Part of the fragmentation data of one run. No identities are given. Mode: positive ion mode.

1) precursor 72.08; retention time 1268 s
strong (>30%): 72.0810
medium (5-30%): 57.0578 55.0547
weak (<5%): 56.0498 53.0389

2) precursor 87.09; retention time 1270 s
strong (>30%): 70.0655
medium (5-30%): 87.0919 58.0655 53.0389

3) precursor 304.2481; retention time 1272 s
strong (>30%): 111.1164 69.0700
medium (5-30%): 199.1684 55.0544
weak (<5%): 83.0851 53.0027

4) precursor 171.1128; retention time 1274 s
strong (>30%): 171.1132 125.1075 111.0919
medium (5-30%): 108.0805 89.0707 84.0810 72.0804 72.0444
weak (<5%): 154.0867 113.1069 100.1125 57.0573 55.0547

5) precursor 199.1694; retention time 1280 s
strong (>30%): 111.1165 69.0701
medium (5-30%): 55.0544 53.0024

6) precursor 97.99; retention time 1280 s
strong (>30%): 56.9652
medium (5-30%): 63.5826 63.2416 55.0543
weak (<5%): 65.8552

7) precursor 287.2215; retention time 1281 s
strong (>30%): 111.1163 69.0700
medium (5-30%): 55.0547
weak (<5%): 199.1688 53.0027

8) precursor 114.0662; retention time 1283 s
strong (>30%): 114.0657
medium (5-30%): 86.0712
weak (<5%): 104.0822 86.0596 79.0538

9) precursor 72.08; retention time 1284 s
strong (>30%): 72.0810
medium (5-30%): 57.0574 55.0547
weak (<5%): 56.0497 53.0389

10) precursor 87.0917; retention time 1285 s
strong (>30%): 70.0649
medium (5-30%): 87.0918 58.0655 53.0390

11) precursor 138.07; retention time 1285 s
strong (>30%): 111.0631 96.9569 95.0689
medium (5-30%): 126.9868 101.0752 97.0476 94.0658

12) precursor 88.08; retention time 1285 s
strong (>30%): 70.0650
weak (<5%): 71.0685 71.0492 53.0389

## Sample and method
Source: Homo sapiens
MS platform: Q Exactive
Study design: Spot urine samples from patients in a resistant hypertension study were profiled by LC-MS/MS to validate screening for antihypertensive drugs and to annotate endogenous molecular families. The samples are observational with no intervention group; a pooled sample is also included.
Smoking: NonSmoker
Material: urine
Clinical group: resistant hypertension patients
Extract: chloroform/methanol/water (1:3:1)
Method: pHILIC, Q Exactive, positive mode MS/MS
Data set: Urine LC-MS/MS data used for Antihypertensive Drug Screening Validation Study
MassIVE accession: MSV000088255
